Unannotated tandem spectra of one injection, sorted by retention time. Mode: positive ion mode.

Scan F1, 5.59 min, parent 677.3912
101.0590, Intensität 58
145.0665, Intensität 69
267.1136, Intensität 62
329.0994, Intensität 75
335.1970, Intensität 70
365.1468, Intensität 55
384.2117, Intensität 75
395.2250, Intensität 64
405.2351, Intensität 57
408.7043, Intensität 57
431.2049, Intensität 56
437.1954, Intensität 100
551.1521, Intensität 56
628.6797, Intensität 66
629.2938, Intensität 64
674.3891, Intensität 61
675.4461, Intensität 84
675.8445, Intensität 71

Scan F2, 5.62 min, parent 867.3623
184.0681, Intensität 7
213.1183, Intensität 7
218.2570, Intensität 9
251.1280, Intensität 7
268.2859, Intensität 7
300.0057, Intensität 7
320.1879, Intensität 7
329.2222, Intensität 7
413.3123, Intensität 10
415.2447, Intensität 7
429.2975, Intensität 7
449.2824, Intensität 8
453.1686, Intensität 100
454.1704, Intensität 64
455.1680, Intensität 26
637.1520, Intensität 7
753.8010, Intensität 8
865.3730, Intensität 7

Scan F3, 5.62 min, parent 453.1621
109.0649, Intensität 20
154.9427, Intensität 21
207.1346, Intensität 22
226.1457, Intensität 18
231.0538, Intensität 22
258.1246, Intensität 21
260.9784, Intensität 26
316.8914, Intensität 21
322.9755, Intensität 17
343.1364, Intensität 27
343.2101, Intensität 24
367.1878, Intensität 17
382.2829, Intensität 24
420.1994, Intensität 19
433.3112, Intensität 17
437.1812, Intensität 18
451.2652, Intensität 22
453.1679, Intensität 100

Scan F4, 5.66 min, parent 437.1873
209.0843, Intensität 83
263.1050, Intensität 76
301.8669, Intensität 60
317.1821, Intensität 62
319.1560, Intensität 52
324.2323, Intensität 60
341.1337, Intensität 68
376.2016, Intensität 63
381.1981, Intensität 49
381.9445, Intensität 54
384.7191, Intensität 70
391.2309, Intensität 52
401.2664, Intensität 54
407.1005, Intensität 63
434.2979, Intensität 63
435.2068, Intensität 54
435.2761, Intensität 100
435.3604, Intensität 62

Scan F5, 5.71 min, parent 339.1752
159.1151, Intensität 21
161.1324, Intensität 26
184.0678, Intensität 26
191.1777, Intensität 12
192.0649, Intensität 14
205.1368, Intensität 24
253.8855, Intensität 17
264.1612, Intensität 18
279.0353, Intensität 14
282.2763, Intensität 15
285.0452, Intensität 13
288.2228, Intensität 14
292.8877, Intensität 18
302.0392, Intensität 20
336.6958, Intensität 25
337.1032, Intensität 49
337.2354, Intensität 100
339.1796, Intensität 46

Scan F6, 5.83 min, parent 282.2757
95.0834, Intensität 22
95.0989, Intensität 23
98.0208, Intensität 26
108.0860, Intensität 24
117.0054, Intensität 14
178.9945, Intensität 29
237.1748, Intensität 15
238.9898, Intensität 25
249.1824, Intensität 20
255.2037, Intensität 25
264.2618, Intensität 28
266.1808, Intensität 19
272.7806, Intensität 28
282.2786, Intensität 100

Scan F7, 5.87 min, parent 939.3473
143.9443, Intensität 20
252.9037, Intensität 20
304.8411, Intensität 24
310.8440, Intensität 18
311.1271, Intensität 57
312.1227, Intensität 25
329.1391, Intensität 20
337.1031, Intensität 100
338.1095, Intensität 36
340.1050, Intensität 20
341.1519, Intensität 19
343.1326, Intensität 29
374.2390, Intensität 19
576.7736, Intensität 22
621.2491, Intensität 29
625.2438, Intensität 47
626.2443, Intensität 54
627.2540, Intensität 16

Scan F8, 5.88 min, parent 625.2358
183.1296, Intensität 15
221.9836, Intensität 20
223.0970, Intensität 17
228.1314, Intensität 15
239.1407, Intensität 16
266.2555, Intensität 18
276.8490, Intensität 17
311.1242, Intensität 38
314.9315, Intensität 15
326.7602, Intensität 16
329.1340, Intensität 18
337.0324, Intensität 20
337.1057, Intensität 100
337.2151, Intensität 17
338.1059, Intensität 52
591.2416, Intensität 15
622.1987, Intensität 16
623.4086, Intensität 16

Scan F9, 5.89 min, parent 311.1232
102.0599, Intensität 14
107.0868, Intensität 12
115.0566, Intensität 16
132.8273, Intensität 12
142.9379, Intensität 13
147.1137, Intensität 10
149.0562, Intensität 10
155.0988, Intensität 12
196.1665, Intensität 11
199.1185, Intensität 11
246.0662, Intensität 10
268.2599, Intensität 11
277.2200, Intensität 15
282.8421, Intensität 14
291.7788, Intensität 11
293.2060, Intensität 13
309.2033, Intensität 15
311.1254, Intensität 100

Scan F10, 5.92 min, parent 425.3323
109.1043, Intensität 25
111.0799, Intensität 19
122.1040, Intensität 22
204.8263, Intensität 18
208.1672, Intensität 27
260.1620, Intensität 21
281.9321, Intensität 29
294.1802, Intensität 19
305.1063, Intensität 20
306.2793, Intensität 76
311.1191, Intensität 52
312.1118, Intensität 25
341.1332, Intensität 19
343.1323, Intensität 34
364.1536, Intensität 20
400.1781, Intensität 21
423.1989, Intensität 20
425.3356, Intensität 100

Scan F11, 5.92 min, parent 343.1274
105.0336, Intensität 41
106.0491, Intensität 36
118.1535, Intensität 37
119.9908, Intensität 23
163.0746, Intensität 100
209.1847, Intensität 39
223.1265, Intensität 32
226.2118, Intensität 36
259.0461, Intensität 29
300.1778, Intensität 29
305.2093, Intensität 38
319.1698, Intensität 39
326.2923, Intensität 28
327.1773, Intensität 16
330.9612, Intensität 16
338.3085, Intensität 42
341.1920, Intensität 35
341.2457, Intensität 33

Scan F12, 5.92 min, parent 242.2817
139.0787, Intensität 10
139.9839, Intensität 9
159.0624, Intensität 12
162.1498, Intensität 12
198.2149, Intensität 10
225.1856, Intensität 11
242.2843, Intensität 100

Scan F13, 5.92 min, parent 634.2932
227.1982, Intensität 37
235.7636, Intensität 24
316.1049, Intensität 24
317.2277, Intensität 24
319.2587, Intensität 24
320.1865, Intensität 34
321.1866, Intensität 46
337.1044, Intensität 100
338.1208, Intensität 36
343.1367, Intensität 31
395.1888, Intensität 23
417.2217, Intensität 24
590.3846, Intensität 24
592.3255, Intensität 28
631.3521, Intensität 41
632.2859, Intensität 32
632.4274, Intensität 24
632.6677, Intensität 27

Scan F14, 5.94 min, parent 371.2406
99.0796, Intensität 19
127.1160, Intensität 20
167.1140, Intensität 19
171.1051, Intensität 21
178.1350, Intensität 19
189.1109, Intensität 23
196.1492, Intensität 22
227.1278, Intensität 17
235.1677, Intensität 19
255.2350, Intensität 32
257.1304, Intensität 24
305.1671, Intensität 17
336.9950, Intensität 24
338.3116, Intensität 22
351.2162, Intensität 17
355.1175, Intensität 15
369.2684, Intensität 22
371.2426, Intensität 100

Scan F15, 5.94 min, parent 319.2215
142.9975, Intensität 18
150.0684, Intensität 18
217.9919, Intensität 19
235.2288, Intensität 19
247.1439, Intensität 22
280.2365, Intensität 30
285.2230, Intensität 27
290.1484, Intensität 20
296.1220, Intensität 19
300.1705, Intensität 25
301.1541, Intensität 18
311.8899, Intensität 21
316.3252, Intensität 26
317.1174, Intensität 24
317.1681, Intensität 28
317.1989, Intensität 40
317.3271, Intensität 68
319.2230, Intensität 100

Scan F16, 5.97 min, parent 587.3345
147.0917, Intensität 52
171.1078, Intensität 44
184.9925, Intensität 37
227.1261, Intensität 46
277.1367, Intensität 38
291.1565, Intensität 38
337.0977, Intensität 38
367.2521, Intensität 40
399.2383, Intensität 62
415.2329, Intensität 100
422.7321, Intensität 37
430.9728, Intensität 53
451.2583, Intensität 44
461.2319, Intensität 39
498.2454, Intensität 43
552.2826, Intensität 44
569.3270, Intensität 89
570.3447, Intensität 72

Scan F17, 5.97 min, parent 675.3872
153.0899, Intensität 16
175.0723, Intensität 17
175.0986, Intensität 18
204.0948, Intensität 19
261.1002, Intensität 20
263.2444, Intensität 19
335.2292, Intensität 19
336.9515, Intensität 17
344.1136, Intensität 21
361.2843, Intensität 19
365.1372, Intensität 34
485.2781, Intensität 17
561.2998, Intensität 17
580.4976, Intensität 26
600.5010, Intensität 17
652.3426, Intensität 22
673.8424, Intensität 17
675.3894, Intensität 100

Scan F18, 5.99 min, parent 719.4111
95.0871, Intensität 11
137.0954, Intensität 11
189.1084, Intensität 14
271.0605, Intensität 13
329.1639, Intensität 12
337.0941, Intensität 12
383.2013, Intensität 12
405.2706, Intensität 12
464.3705, Intensität 10
502.2564, Intensität 13
557.6842, Intensität 12
625.4043, Intensität 10
654.4185, Intensität 10
665.6937, Intensität 14
702.8118, Intensität 12
716.0491, Intensität 15
717.4022, Intensität 10
719.4155, Intensität 100

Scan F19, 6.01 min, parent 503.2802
118.0970, Intensität 14
163.0836, Intensität 17
193.1558, Intensität 14
199.0562, Intensität 15
199.1664, Intensität 14
343.1318, Intensität 14
418.1893, Intensität 15
440.2734, Intensität 17
444.1449, Intensität 21
454.1799, Intensität 16
455.1985, Intensität 14
492.3050, Intensität 19
493.2987, Intensität 15
493.7811, Intensität 20
498.2988, Intensität 17
501.2170, Intensität 17
501.3107, Intensität 31
503.2815, Intensität 100

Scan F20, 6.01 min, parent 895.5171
146.0218, Intensität 35
290.1518, Intensität 30
321.1993, Intensität 35
325.1316, Intensität 25
483.0353, Intensität 31
491.2766, Intensität 25
537.3187, Intensität 28
569.2966, Intensität 29
611.3130, Intensität 28
693.9324, Intensität 39
777.4299, Intensität 26
787.0659, Intensität 36
810.3754, Intensität 26
817.3879, Intensität 32
863.4748, Intensität 27
870.9832, Intensität 31
874.5052, Intensität 27
895.5194, Intensität 100

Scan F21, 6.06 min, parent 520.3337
104.1080, Intensität 27
105.0687, Intensität 22
114.8581, Intensität 19
184.0757, Intensität 39
200.1561, Intensität 25
205.7618, Intensität 20
277.1636, Intensität 18
344.2100, Intensität 19
400.1824, Intensität 20
444.2550, Intensität 23
475.9368, Intensität 22
482.3193, Intensität 22
496.1069, Intensität 18
505.2635, Intensität 23
505.3351, Intensität 20
507.5164, Intensität 26
517.2477, Intensität 19
520.3329, Intensität 100

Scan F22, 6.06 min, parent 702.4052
107.9722, Intensität 13
227.1994, Intensität 17
229.1215, Intensität 13
242.0240, Intensität 13
307.1843, Intensität 13
365.1273, Intensität 14
406.9677, Intensität 15
608.3408, Intensität 14
638.3581, Intensität 16
655.3411, Intensität 14
682.3796, Intensität 13
691.4354, Intensität 16
691.8698, Intensität 15
699.4222, Intensität 23
699.9359, Intensität 15
700.0557, Intensität 14
700.4276, Intensität 21
702.4040, Intensität 100

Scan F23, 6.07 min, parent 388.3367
101.0209, Intensität 24
126.0704, Intensität 34
128.0470, Intensität 27
149.0277, Intensität 32
180.2162, Intensität 27
193.1645, Intensität 27
216.0571, Intensität 24
269.2487, Intensität 100
280.2538, Intensität 23
283.2673, Intensität 33
311.6973, Intensität 30
339.1989, Intensität 25
343.2948, Intensität 26
345.7664, Intensität 24
349.1983, Intensität 28
354.0389, Intensität 34
363.2016, Intensität 32
386.3407, Intensität 25

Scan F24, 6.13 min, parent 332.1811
87.9930, Intensität 9
97.0673, Intensität 8
107.0907, Intensität 9
141.1566, Intensität 8
151.1408, Intensität 8
164.0790, Intensität 8
193.8619, Intensität 9
194.1184, Intensität 10
221.0797, Intensität 10
223.7809, Intensität 7
225.8042, Intensität 7
239.2264, Intensität 10
240.2249, Intensität 9
272.1626, Intensität 9
273.1715, Intensität 9
295.2632, Intensität 9
312.1573, Intensität 10
332.1839, Intensität 100

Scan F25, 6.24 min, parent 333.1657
117.0656, Intensität 19
119.0943, Intensität 20
149.0026, Intensität 8
212.0734, Intensität 24
230.0593, Intensität 15
230.1891, Intensität 16
253.2124, Intensität 100
254.2188, Intensität 26
255.2195, Intensität 21
266.1384, Intensität 18
275.2416, Intensität 3
313.1803, Intensität 18
325.0281, Intensität 10
325.6635, Intensität 6
331.1924, Intensität 29
331.3344, Intensität 16

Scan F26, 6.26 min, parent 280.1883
107.0829, Intensität 80
108.0800, Intensität 33
110.0609, Intensität 98
122.0669, Intensität 62
132.0784, Intensität 100
133.1029, Intensität 98
142.1259, Intensität 69
150.0958, Intensität 67
160.1239, Intensität 78
167.1044, Intensität 80
194.0844, Intensität 76
194.1121, Intensität 96
224.1315, Intensität 98
229.1550, Intensität 91
261.2168, Intensität 51
265.1820, Intensität 96
278.1491, Intensität 100
278.1737, Intensität 87

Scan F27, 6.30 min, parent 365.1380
109.1044, Intensität 11
133.0866, Intensität 11
144.0471, Intensität 19
181.9304, Intensität 13
204.1122, Intensität 14
226.2265, Intensität 25
251.1438, Intensität 17
257.1375, Intensität 11
273.0307, Intensität 15
277.2168, Intensität 11
287.1296, Intensität 21
307.0937, Intensität 19
314.9669, Intensität 19
325.1432, Intensität 15
350.1513, Intensität 16
362.9667, Intensität 16
363.2603, Intensität 19
365.1346, Intensität 100

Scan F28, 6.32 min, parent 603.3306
179.1222, Intensität 18
189.0865, Intensität 23
199.1183, Intensität 18
209.1271, Intensität 21
256.0276, Intensität 18
287.2000, Intensität 18
311.1912, Intensität 18
319.2302, Intensität 17
363.2202, Intensität 18
382.3136, Intensität 18
454.2230, Intensität 18
467.2272, Intensität 19
487.2973, Intensität 21
539.2959, Intensität 18
558.3473, Intensität 18
575.3303, Intensität 18
600.3403, Intensität 16
603.3293, Intensität 100

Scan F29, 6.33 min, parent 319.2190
106.0819, Intensität 25
179.9890, Intensität 23
251.7589, Intensität 25
263.0981, Intensität 21
270.7395, Intensität 28
301.2051, Intensität 44
301.2305, Intensität 25
302.2089, Intensität 17
317.1355, Intensität 17
317.2064, Intensität 18
317.3057, Intensität 34
319.2226, Intensität 100

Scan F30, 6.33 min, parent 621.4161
105.1124, Intensität 23
147.0797, Intensität 23
156.9458, Intensität 22
200.9480, Intensität 20
241.1020, Intensität 22
293.2081, Intensität 21
337.0832, Intensität 23
372.1815, Intensität 22
433.3023, Intensität 23
435.2850, Intensität 23
465.3061, Intensität 23
486.4233, Intensität 23
505.3704, Intensität 21
565.9164, Intensität 25
578.3610, Intensität 26
582.7875, Intensität 21
583.3835, Intensität 20
621.4117, Intensität 100

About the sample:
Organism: Homo sapiens
Acquired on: maXis
Method: electrospray ionization (positive), C18 reverse phase, maXis Impact
Extract: ethanol-water (1:1)
Clinical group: healthy
Material: skin swab
Project: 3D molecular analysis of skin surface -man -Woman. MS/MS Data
